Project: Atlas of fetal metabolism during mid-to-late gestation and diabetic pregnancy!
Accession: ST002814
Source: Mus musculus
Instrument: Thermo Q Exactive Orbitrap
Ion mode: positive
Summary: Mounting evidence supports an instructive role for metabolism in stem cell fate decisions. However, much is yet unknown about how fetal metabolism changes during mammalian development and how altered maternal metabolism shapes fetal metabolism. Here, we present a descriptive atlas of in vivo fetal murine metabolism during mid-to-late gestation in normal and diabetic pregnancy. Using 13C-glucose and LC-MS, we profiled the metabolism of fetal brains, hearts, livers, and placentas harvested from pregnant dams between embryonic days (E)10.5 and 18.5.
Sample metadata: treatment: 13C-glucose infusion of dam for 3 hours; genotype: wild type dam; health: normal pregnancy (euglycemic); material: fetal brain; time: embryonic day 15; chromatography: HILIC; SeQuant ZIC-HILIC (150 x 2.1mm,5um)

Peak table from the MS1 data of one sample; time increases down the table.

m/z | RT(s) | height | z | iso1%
332.0527 | 663 | 1.1e4 | - | -
189.1232 | 663 | 1.1e4 | - | -
262.9062 | 663 | 9.3e3 | - | -
171.1715 | 663 | 8.1e3 | - | -
146.1172 | 663 | 7.3e3 | - | -
144.1380 | 663 | 6.5e3 | - | -
122.0600 | 663 | 6.3e3 | - | -
464.0799 | 667 | 1.5e5 | 1 | 49
466.0864 | 667 | 5.2e4 | 1 | 42
399.1431 | 667 | 3.0e4 | 1 | 20
133.0914 | 667 | 2.3e4 | - | -
486.0619 | 667 | 2.3e4 | - | -
487.0649 | 667 | 1.4e4 | - | -
151.0863 | 667 | 7.8e3 | - | -
221.0166 | 667 | 7.5e3 | - | -
394.1881 | 667 | 7.0e3 | - | -
112.0870 | 670 | 8.3e4 | - | -
424.1006 | 670 | 5.1e4 | - | -
136.1069 | 670 | 4.6e4 | - | -
344.1837 | 670 | 3.7e4 | - | -
163.1073 | 670 | 2.5e4 | - | -
137.1102 | 670 | 1.5e4 | - | -
177.0606 | 670 | 1.5e4 | - | -
189.1892 | 670 | 1.4e4 | - | -
387.1385 | 670 | 1.4e4 | - | -
158.9217 | 670 | 1.2e4 | - | -
95.0607 | 670 | 1.0e4 | - | -
242.1572 | 670 | 7.7e3 | - | -
173.1167 | 670 | 7.7e3 | - | -
118.1002 | 670 | 7.6e3 | - | -
177.0863 | 670 | 6.9e3 | - | -
193.9878 | 670 | 4.8e3 | - | -
155.0787 | 673 | 4.5e4 | - | -
133.0557 | 673 | 4.2e4 | - | -
133.1141 | 673 | 3.9e4 | - | -
133.0921 | 673 | 2.0e4 | - | -
446.0826 | 673 | 1.5e4 | - | -
70.0657 | 673 | 1.2e4 | - | -
116.0373 | 673 | 1.1e4 | - | -
116.0841 | 673 | 8.7e3 | - | -
157.0856 | 673 | 7.2e3 | - | -
183.1013 | 673 | 7.1e3 | - | -
232.1175 | 673 | 6.4e3 | - | -
195.0587 | 673 | 5.7e3 | - | -
188.9573 | 673 | 5.3e3 | - | -
212.0116 | 677 | 7.0e4 | - | -
212.1791 | 677 | 3.8e4 | - | -
133.1130 | 677 | 2.6e4 | - | -
133.1024 | 677 | 2.0e4 | - | -
118.0517 | 677 | 8.8e3 | - | -
187.0961 | 677 | 6.5e3 | - | -
212.1734 | 680 | 3.7e4 | - | -
239.9316 | 680 | 9.8e3 | - | -
206.0548 | 680 | 8.0e3 | - | -
300.8906 | 680 | 6.0e3 | - | -
115.0754 | 680 | 5.5e3 | - | -
100.1123 | 684 | 1.2e5 | 1 | 8
185.1281 | 684 | 5.3e4 | - | -
217.9495 | 684 | 1.6e4 | - | -
242.9987 | 684 | 1.4e4 | - | -
214.6462 | 684 | 1.2e4 | - | -
222.9202 | 684 | 1.1e4 | - | -
96.9575 | 684 | 8.1e3 | - | -
128.1069 | 684 | 6.1e3 | - | -
369.2483 | 687 | 1.6e5 | 1 | 20
142.9478 | 687 | 8.8e4 | - | -
212.0585 | 687 | 5.6e4 | - | -
242.9063 | 687 | 7.5e3 | - | -
215.1633 | 687 | 5.6e3 | - | -
193.0015 | 687 | 5.5e3 | - | -
104.0672 | 687 | 5.0e3 | - | -
358.0285 | 691 | 4.5e4 | - | -
362.9839 | 691 | 2.8e4 | - | -
232.1648 | 691 | 7.6e3 | - | -
289.1495 | 691 | 7.3e3 | - | -
185.9900 | 691 | 7.3e3 | - | -
392.2861 | 691 | 5.5e3 | - | -
357.2483 | 695 | 1.7e5 | 1 | 19
598.0662 | 695 | 1.1e5 | 1 | 26
164.9297 | 695 | 4.1e4 | - | -
179.1281 | 695 | 3.3e4 | 2 | 22
603.0223 | 695 | 3.3e4 | 1 | 22
405.0081 | 695 | 1.8e4 | - | -
625.0036 | 695 | 1.3e4 | - | -
422.0345 | 695 | 1.2e4 | - | -
601.0756 | 695 | 1.1e4 | - | -
352.0539 | 695 | 7.3e3 | - | -
231.9681 | 695 | 7.2e3 | - | -
202.6467 | 695 | 5.0e3 | - | -
231.1431 | 695 | 4.9e3 | - | -
268.1030 | 695 | 4.9e3 | - | -
604.0860 | 698 | 8.3e3 | - | -
218.1494 | 698 | 7.9e3 | - | -
190.1312 | 698 | 6.1e3 | - | -
93.0653 | 698 | 5.8e3 | - | -
143.0482 | 698 | 5.6e3 | - | -
215.0759 | 698 | 4.9e3 | - | -
372.2150 | 701 | 1.6e5 | 1 | 15
523.9964 | 701 | 9.7e4 | 1 | 13
183.1100 | 701 | 8.2e4 | - | -
144.1016 | 701 | 4.4e4 | - | -
563.9758 | 701 | 2.5e4 | - | -
256.0582 | 701 | 1.9e4 | - | -
164.1277 | 701 | 1.7e4 | - | -
586.9924 | 701 | 1.7e4 | - | -
545.9786 | 701 | 1.5e4 | - | -
562.9924 | 701 | 1.4e4 | - | -
585.9580 | 701 | 1.2e4 | - | -
205.1179 | 701 | 1.1e4 | - | -
223.0898 | 701 | 1.0e4 | - | -
581.0025 | 701 | 9.9e3 | - | -
545.9623 | 701 | 8.0e3 | - | -
250.1794 | 701 | 7.7e3 | - | -
201.1592 | 701 | 7.3e3 | - | -
280.9829 | 701 | 7.0e3 | - | -
200.1277 | 701 | 6.9e3 | - | -
423.1816 | 701 | 6.7e3 | - | -
178.9858 | 701 | 6.3e3 | - | -
131.0894 | 701 | 6.1e3 | - | -
82.0141 | 701 | 5.6e3 | - | -
643.9425 | 701 | 5.4e3 | - | -
213.0643 | 701 | 5.2e3 | - | -
162.1253 | 705 | 3.7e4 | - | -
205.0921 | 705 | 3.3e4 | - | -
161.1205 | 705 | 3.2e4 | - | -
243.1571 | 705 | 2.2e4 | - | -
281.0863 | 705 | 1.3e4 | - | -
212.1225 | 705 | 1.1e4 | - | -
116.1070 | 705 | 1.1e4 | - | -
161.0999 | 705 | 1.0e4 | - | -
254.1604 | 705 | 9.3e3 | - | -
303.0683 | 705 | 8.3e3 | - | -
161.1155 | 705 | 7.9e3 | - | -
281.1275 | 705 | 7.8e3 | - | -
185.1169 | 705 | 6.9e3 | - | -
186.9115 | 705 | 6.8e3 | - | -
167.1063 | 705 | 5.9e3 | - | -
161.1820 | 708 | 4.4e4 | - | -
161.1518 | 708 | 3.8e4 | - | -
161.1226 | 708 | 3.3e4 | - | -
161.0755 | 708 | 3.2e4 | - | -
161.1212 | 708 | 3.1e4 | - | -
188.1389 | 708 | 1.5e4 | - | -
354.0346 | 708 | 1.1e4 | - | -
447.3453 | 708 | 5.6e3 | - | -
274.2730 | 708 | 5.5e3 | - | -
104.0742 | 708 | 5.3e3 | - | -
203.0061 | 712 | 3.1e4 | - | -
212.0692 | 712 | 8.2e3 | - | -
290.0335 | 712 | 7.8e3 | - | -
201.1230 | 712 | 6.1e3 | - | -
122.0062 | 715 | 2.9e4 | - | -
161.1495 | 715 | 2.4e4 | - | -
161.1363 | 715 | 1.8e4 | - | -
160.1077 | 715 | 1.1e4 | - | -
212.0329 | 715 | 9.0e3 | - | -
180.9036 | 715 | 8.6e3 | - | -
165.0702 | 715 | 7.9e3 | - | -
313.9822 | 715 | 6.1e3 | - | -
205.0038 | 715 | 6.0e3 | - | -
184.8886 | 715 | 6.0e3 | - | -
378.8997 | 715 | 5.9e3 | - | -
126.0525 | 715 | 5.4e3 | - | -
87.0557 | 715 | 4.7e3 | - | -
319.1601 | 719 | 8.9e3 | - | -
346.9809 | 719 | 7.3e3 | - | -
370.2324 | 719 | 6.4e3 | - | -
226.9358 | 719 | 6.2e3 | - | -
172.1691 | 719 | 5.3e3 | - | -
325.1594 | 722 | 8.5e4 | 1 | 13
128.9534 | 722 | 5.5e4 | - | -
261.1202 | 722 | 3.9e4 | - | -
120.9722 | 722 | 2.8e4 | - | -
137.9836 | 722 | 2.7e4 | - | -
144.9271 | 722 | 2.7e4 | - | -
220.9246 | 722 | 2.6e4 | - | -
168.9456 | 722 | 1.9e4 | - | -
347.1411 | 722 | 1.8e4 | - | -
163.0324 | 722 | 1.6e4 | - | -
201.9723 | 722 | 1.6e4 | - | -
275.0901 | 722 | 1.5e4 | - | -
223.9537 | 722 | 1.5e4 | - | -
291.0677 | 722 | 1.3e4 | - | -
277.0940 | 722 | 1.1e4 | - | -
297.9597 | 722 | 1.0e4 | - | -
405.1981 | 722 | 9.8e3 | - | -
202.0681 | 722 | 9.7e3 | - | -
162.9066 | 722 | 9.6e3 | - | -
351.9362 | 722 | 8.8e3 | - | -
400.8862 | 722 | 8.5e3 | - | -
375.9368 | 722 | 8.2e3 | - | -
322.9089 | 722 | 7.9e3 | - | -
396.9147 | 722 | 7.6e3 | - | -
244.0327 | 722 | 7.3e3 | - | -
374.9024 | 722 | 6.7e3 | - | -
391.9593 | 722 | 6.6e3 | - | -
432.8852 | 722 | 6.5e3 | - | -
318.9378 | 722 | 6.4e3 | - | -
112.0507 | 722 | 6.3e3 | - | -
184.9197 | 722 | 6.0e3 | - | -
370.9806 | 722 | 5.5e3 | - | -
153.0908 | 722 | 5.5e3 | - | -
244.9323 | 722 | 5.4e3 | - | -
200.2006 | 722 | 5.3e3 | - | -
193.0944 | 726 | 5.6e4 | - | -
209.0685 | 726 | 3.2e4 | - | -
186.9437 | 726 | 2.2e4 | - | -
162.9287 | 726 | 1.5e4 | - | -
274.0562 | 726 | 1.5e4 | - | -
202.9212 | 726 | 1.4e4 | - | -
203.9553 | 726 | 1.4e4 | - | -
203.0522 | 726 | 1.1e4 | - | -
198.0005 | 726 | 1.1e4 | - | -
216.0660 | 726 | 8.5e3 | - | -
250.9935 | 726 | 7.8e3 | - | -
198.0067 | 726 | 5.4e3 | - | -
273.9591 | 729 | 8.7e3 | - | -
157.0281 | 729 | 8.4e3 | - | -
251.9774 | 729 | 5.9e3 | - | -
89.1077 | 733 | 7.1e4 | - | -
81.0175 | 733 | 7.9e3 | - | -
191.0762 | 736 | 1.8e5 | - | -
209.0743 | 736 | 5.2e4 | - | -
185.0682 | 736 | 4.6e4 | - | -
84.0809 | 736 | 4.4e4 | - | -
231.0686 | 736 | 3.4e4 | - | -
267.0707 | 736 | 2.3e4 | - | -
363.0453 | 736 | 2.2e4 | - | -
266.0779 | 736 | 2.1e4 | - | -
249.0666 | 736 | 2.0e4 | - | -
252.0482 | 736 | 6.8e3 | - | -
200.1641 | 736 | 6.7e3 | - | -
147.1059 | 740 | 2.1e5 | - | -
129.1020 | 740 | 6.9e4 | - | -
315.1993 | 740 | 5.4e4 | - | -
251.1343 | 740 | 3.9e4 | - | -
315.1868 | 740 | 3.9e4 | - | -
317.2174 | 740 | 3.4e4 | - | -
337.1811 | 740 | 3.3e4 | - | -
210.1081 | 740 | 3.3e4 | - | -
267.1120 | 740 | 3.1e4 | - | -
226.0856 | 740 | 2.6e4 | - | -
423.1812 | 740 | 2.1e4 | - | -
331.1640 | 740 | 2.0e4 | - | -
207.0915 | 740 | 1.8e4 | - | -
207.0504 | 740 | 1.6e4 | - | -
212.0861 | 743 | 1.3e5 | - | -
147.1333 | 743 | 1.1e5 | 1 | 11
147.1040 | 743 | 8.4e4 | - | -
147.0891 | 743 | 5.8e4 | - | -
147.0989 | 743 | 5.8e4 | - | -
147.1240 | 743 | 5.5e4 | - | -
512.1460 | 743 | 5.0e4 | - | -
147.1268 | 743 | 4.6e4 | - | -
147.0845 | 743 | 3.1e4 | - | -
340.1887 | 743 | 3.0e4 | - | -
212.0722 | 743 | 3.0e4 | - | -
212.1144 | 743 | 2.8e4 | - | -
212.1186 | 743 | 1.9e4 | - | -
225.0895 | 743 | 1.5e4 | - | -
454.1948 | 743 | 1.1e4 | - | -
191.1021 | 746 | 2.0e5 | - | -
148.1095 | 746 | 2.0e5 | 1 | 6
490.1638 | 746 | 1.6e5 | 1 | 22
212.1050 | 746 | 1.2e5 | - | -
84.0812 | 746 | 1.2e5 | - | -
213.0938 | 746 | 9.1e4 | - | -
204.1338 | 746 | 4.1e4 | - | -
260.1710 | 746 | 3.4e4 | - | -
212.0748 | 746 | 3.3e4 | - | -
212.1110 | 746 | 2.8e4 | - | -
506.1277 | 746 | 2.8e4 | - | -
385.2433 | 746 | 2.6e4 | - | -
212.0660 | 746 | 2.5e4 | - | -
935.3535 | 746 | 2.3e4 | - | -
150.1201 | 746 | 2.2e4 | - | -
262.0497 | 746 | 2.0e4 | - | -
636.2547 | 746 | 1.9e4 | - | -
112.0757 | 746 | 1.8e4 | - | -
703.0786 | 746 | 1.4e4 | - | -
468.2427 | 746 | 1.3e4 | - | -
226.1070 | 746 | 1.3e4 | - | -
262.1430 | 746 | 1.0e4 | - | -
147.1304 | 749 | 1.7e5 | 1 | 7
276.0705 | 749 | 1.6e5 | 1 | 12
212.0114 | 749 | 1.4e5 | 1 | 7
147.1613 | 749 | 1.4e5 | 1 | 13
286.0549 | 749 | 1.1e5 | 1 | 17
194.0443 | 749 | 1.0e5 | - | -
258.0600 | 749 | 7.3e4 | - | -
679.2683 | 749 | 7.0e4 | - | -
147.0875 | 749 | 5.8e4 | - | -
73.9024 | 749 | 5.6e4 | - | -
811.2237 | 749 | 5.1e4 | 1 | 37
130.0496 | 749 | 4.3e4 | - | -
212.1352 | 749 | 3.2e4 | - | -
80.5182 | 749 | 3.1e4 | - | -
472.1937 | 749 | 2.9e4 | - | -
546.1580 | 749 | 2.9e4 | - | -
240.0493 | 749 | 2.5e4 | - | -
621.5670 | 749 | 2.5e4 | - | -
382.1993 | 749 | 2.3e4 | - | -
87.0072 | 749 | 2.2e4 | - | -
166.0493 | 749 | 1.7e4 | - | -
386.0739 | 749 | 1.7e4 | - | -
154.0860 | 749 | 1.5e4 | - | -
215.1022 | 749 | 1.2e4 | - | -
84.0433 | 749 | 1.2e4 | - | -
582.1885 | 749 | 1.2e4 | - | -
173.1282 | 749 | 1.1e4 | - | -
171.0525 | 749 | 1.1e4 | - | -
439.2092 | 749 | 1.1e4 | - | -
130.1017 | 749 | 1.1e4 | - | -
195.0647 | 749 | 9.3e3 | - | -
268.1898 | 749 | 8.1e3 | - | -
118.0722 | 749 | 8.0e3 | - | -
492.1811 | 752 | 1.4e5 | 1 | 21
147.1075 | 752 | 1.3e5 | - | -
353.1179 | 752 | 1.0e5 | 1 | 12
322.2265 | 752 | 9.9e4 | - | -
322.0127 | 752 | 9.9e4 | - | -
986.1934 | 752 | 8.9e4 | 1 | 39
681.0996 | 752 | 8.1e4 | - | -
322.1340 | 752 | 7.0e4 | - | -
212.0548 | 752 | 6.5e4 | - | -
367.1336 | 752 | 5.9e4 | - | -
533.1629 | 752 | 5.5e4 | 1 | 27
571.1187 | 752 | 4.8e4 | - | -
326.0891 | 752 | 4.6e4 | 1 | 34
643.1438 | 752 | 4.4e4 | - | -
981.2388 | 752 | 3.9e4 | - | -
322.1440 | 752 | 3.6e4 | - | -
401.0487 | 752 | 3.5e4 | - | -
710.2182 | 752 | 3.0e4 | - | -
876.2120 | 752 | 2.8e4 | - | -
123.5940 | 752 | 2.6e4 | - | -
468.4461 | 752 | 2.4e4 | - | -
468.0697 | 752 | 2.4e4 | - | -
212.0776 | 752 | 2.4e4 | - | -
813.2079 | 752 | 2.3e4 | - | -
348.0708 | 752 | 1.8e4 | - | -
400.0529 | 752 | 1.4e4 | - | -
74.0236 | 752 | 1.4e4 | - | -
629.1583 | 752 | 1.3e4 | - | -
130.0699 | 752 | 1.3e4 | - | -
117.1023 | 752 | 1.1e4 | - | -
277.1985 | 752 | 1.1e4 | - | -
245.1489 | 752 | 7.8e3 | - | -
212.1752 | 755 | 1.3e5 | 1 | 6
212.0605 | 755 | 1.2e5 | 1 | 7
687.1087 | 755 | 7.2e4 | 1 | 24
251.1594 | 755 | 4.1e4 | - | -
492.1385 | 755 | 3.5e4 | - | -
246.0773 | 755 | 2.0e4 | - | -
342.2012 | 755 | 2.0e4 | - | -
567.2488 | 755 | 1.9e4 | - | -
246.2202 | 755 | 1.8e4 | - | -
246.1935 | 755 | 1.6e4 | - | -
344.0358 | 755 | 1.6e4 | - | -
410.1749 | 755 | 1.5e4 | - | -
827.1966 | 755 | 1.4e4 | - | -
343.9880 | 755 | 1.1e4 | - | -
171.0881 | 755 | 1.1e4 | - | -
422.0349 | 755 | 1.1e4 | - | -
118.0518 | 755 | 1.0e4 | - | -
198.1231 | 755 | 9.3e3 | - | -
384.2196 | 755 | 8.9e3 | - | -
202.1067 | 755 | 8.8e3 | - | -
152.0469 | 759 | 1.0e5 | - | -
212.1310 | 759 | 7.7e4 | - | -
174.1233 | 759 | 6.5e4 | - | -
385.0715 | 759 | 6.4e4 | - | -
147.1381 | 759 | 4.0e4 | - | -
216.6312 | 759 | 3.2e4 | - | -
160.0752 | 759 | 3.1e4 | - | -
212.1375 | 759 | 2.9e4 | - | -
247.1775 | 759 | 2.4e4 | - | -
186.1233 | 759 | 2.3e4 | - | -
490.1497 | 759 | 2.2e4 | - | -
257.1793 | 759 | 1.5e4 | - | -
252.1629 | 759 | 1.5e4 | - | -
244.1898 | 759 | 1.2e4 | - | -
164.0915 | 759 | 1.2e4 | - | -
300.1940 | 759 | 1.1e4 | - | -
207.1239 | 759 | 9.2e3 | - | -
274.1752 | 759 | 9.1e3 | - | -
421.3207 | 759 | 7.9e3 | - | -
147.0666 | 763 | 1.5e5 | - | -
212.0147 | 763 | 1.2e5 | - | -
366.0395 | 763 | 1.2e5 | 1 | 14
212.1259 | 763 | 1.1e5 | - | -
250.0501 | 763 | 9.5e4 | - | -
212.1791 | 763 | 8.4e4 | 1 | 10
229.1539 | 763 | 4.6e4 | - | -
177.1018 | 763 | 4.4e4 | - | -
407.0533 | 763 | 2.4e4 | - | -
382.0134 | 763 | 1.9e4 | - | -
621.3169 | 763 | 1.7e4 | - | -
459.0476 | 763 | 1.1e4 | - | -
110.0714 | 763 | 1.0e4 | - | -
